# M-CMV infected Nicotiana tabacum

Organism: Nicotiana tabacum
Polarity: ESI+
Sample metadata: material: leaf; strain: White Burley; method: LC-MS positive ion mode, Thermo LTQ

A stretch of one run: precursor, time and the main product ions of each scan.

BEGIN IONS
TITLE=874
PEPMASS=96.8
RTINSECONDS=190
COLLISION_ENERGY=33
68.9 8
97.0 999
END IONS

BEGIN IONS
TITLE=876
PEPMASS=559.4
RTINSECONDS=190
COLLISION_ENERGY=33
483.3 38
485.4 36
527.3 999
528.4 243
541.3 72
542.3 28
END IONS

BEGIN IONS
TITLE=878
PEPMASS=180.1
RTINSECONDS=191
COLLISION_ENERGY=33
123.0 21
131.9 121
132.9 461
134.0 435
135.0 91
147.0 46
148.0 52
151.1 52
152.1 31
161.0 85
162.1 100
163.0 999
180.0 34
END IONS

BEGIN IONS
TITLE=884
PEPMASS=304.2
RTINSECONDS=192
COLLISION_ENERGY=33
111.0 25
199.0 237
285.4 41
286.4 294
287.1 999
END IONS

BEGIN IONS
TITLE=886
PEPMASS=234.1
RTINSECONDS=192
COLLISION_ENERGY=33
217.1 999
END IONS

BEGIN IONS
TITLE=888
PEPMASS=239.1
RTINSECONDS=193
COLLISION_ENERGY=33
105.1 60
107.9 51
109.0 53
114.9 27
119.1 111
127.1 34
132.8 196
134.2 49
147.3 24
150.2 101
151.2 51
161.4 30
162.3 31
164.1 73
169.1 41
179.4 145
180.9 28
183.5 39
192.2 190
194.0 46
195.1 41
197.2 284
202.5 87
203.3 52
206.0 136
207.1 178
208.0 83
210.1 37
211.1 153
220.1 665
221.2 999
222.1 108
222.9 42
224.1 89
225.0 100
225.8 76
END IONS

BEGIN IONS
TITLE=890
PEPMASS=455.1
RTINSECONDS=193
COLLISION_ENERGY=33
239.1 999
END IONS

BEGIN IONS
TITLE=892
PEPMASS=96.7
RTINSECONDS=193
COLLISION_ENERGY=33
55.0 7
97.0 999
END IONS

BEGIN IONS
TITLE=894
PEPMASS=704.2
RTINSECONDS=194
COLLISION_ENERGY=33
492.2 27
524.3 438
527.4 25
542.4 197
654.3 55
686.3 999
END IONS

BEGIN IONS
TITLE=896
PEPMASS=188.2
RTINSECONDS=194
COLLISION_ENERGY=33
170.0 999
END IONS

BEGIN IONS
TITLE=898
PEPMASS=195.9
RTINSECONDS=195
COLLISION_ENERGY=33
163.0 144
164.0 999
177.1 73
178.1 38
179.1 22
181.8 49
END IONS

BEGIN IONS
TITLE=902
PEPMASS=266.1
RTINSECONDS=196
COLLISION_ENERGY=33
231.1 999
END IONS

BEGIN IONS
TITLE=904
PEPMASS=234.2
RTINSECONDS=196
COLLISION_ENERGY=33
217.1 999
END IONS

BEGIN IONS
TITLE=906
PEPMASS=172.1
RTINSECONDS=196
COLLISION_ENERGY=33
153.3 35
154.2 107
155.0 999
END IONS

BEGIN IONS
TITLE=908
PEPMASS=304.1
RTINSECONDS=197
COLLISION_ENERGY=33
111.1 20
198.6 28
199.3 145
285.4 30
286.8 999
END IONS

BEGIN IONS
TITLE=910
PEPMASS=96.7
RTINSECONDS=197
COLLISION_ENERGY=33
95.9 554
96.9 999
END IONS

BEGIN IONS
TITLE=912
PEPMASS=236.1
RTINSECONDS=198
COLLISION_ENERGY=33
159.0 999
218.6 139
END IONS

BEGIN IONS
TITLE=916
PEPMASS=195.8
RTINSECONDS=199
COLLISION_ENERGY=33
163.7 999
177.1 47
178.0 33
181.8 46
END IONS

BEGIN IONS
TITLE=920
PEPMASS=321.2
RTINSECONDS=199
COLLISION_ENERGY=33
182.1 999
302.9 226
END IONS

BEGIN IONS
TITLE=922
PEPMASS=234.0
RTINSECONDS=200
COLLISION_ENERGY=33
217.0 999
END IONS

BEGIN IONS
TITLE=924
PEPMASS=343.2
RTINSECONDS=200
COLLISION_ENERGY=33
148.1 22
160.0 49
204.0 276
205.0 61
206.0 255
207.1 999
208.1 101
225.1 54
281.1 322
282.3 58
325.1 270
326.2 103
END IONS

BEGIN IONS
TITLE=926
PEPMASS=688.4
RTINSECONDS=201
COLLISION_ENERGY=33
494.3 861
526.2 999
655.7 47
656.4 243
END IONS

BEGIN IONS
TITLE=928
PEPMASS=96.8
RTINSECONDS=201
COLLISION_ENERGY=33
69.0 9
96.9 999
END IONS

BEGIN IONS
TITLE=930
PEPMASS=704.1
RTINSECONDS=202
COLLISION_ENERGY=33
492.3 42
523.7 40
524.4 472
541.7 30
542.3 90
654.3 64
685.6 130
686.2 999
END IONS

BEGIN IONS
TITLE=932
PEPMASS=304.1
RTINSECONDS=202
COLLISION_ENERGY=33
199.0 225
285.4 56
286.1 183
286.9 999
END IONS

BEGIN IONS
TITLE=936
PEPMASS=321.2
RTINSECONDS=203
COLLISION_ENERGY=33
164.1 37
182.0 999
303.0 135
END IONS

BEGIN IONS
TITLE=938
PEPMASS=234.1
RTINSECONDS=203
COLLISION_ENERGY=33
217.2 999
END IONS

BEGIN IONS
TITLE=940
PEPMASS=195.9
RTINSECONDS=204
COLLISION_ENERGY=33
163.1 180
163.9 999
177.1 126
178.1 59
179.2 26
181.3 22
181.9 32
END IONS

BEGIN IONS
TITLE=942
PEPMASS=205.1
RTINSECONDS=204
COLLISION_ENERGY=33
149.0 92
169.1 100
170.0 331
173.0 21
186.0 494
187.0 999
188.0 78
END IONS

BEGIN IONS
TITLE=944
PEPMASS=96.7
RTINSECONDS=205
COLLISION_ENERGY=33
95.9 899
97.0 999
END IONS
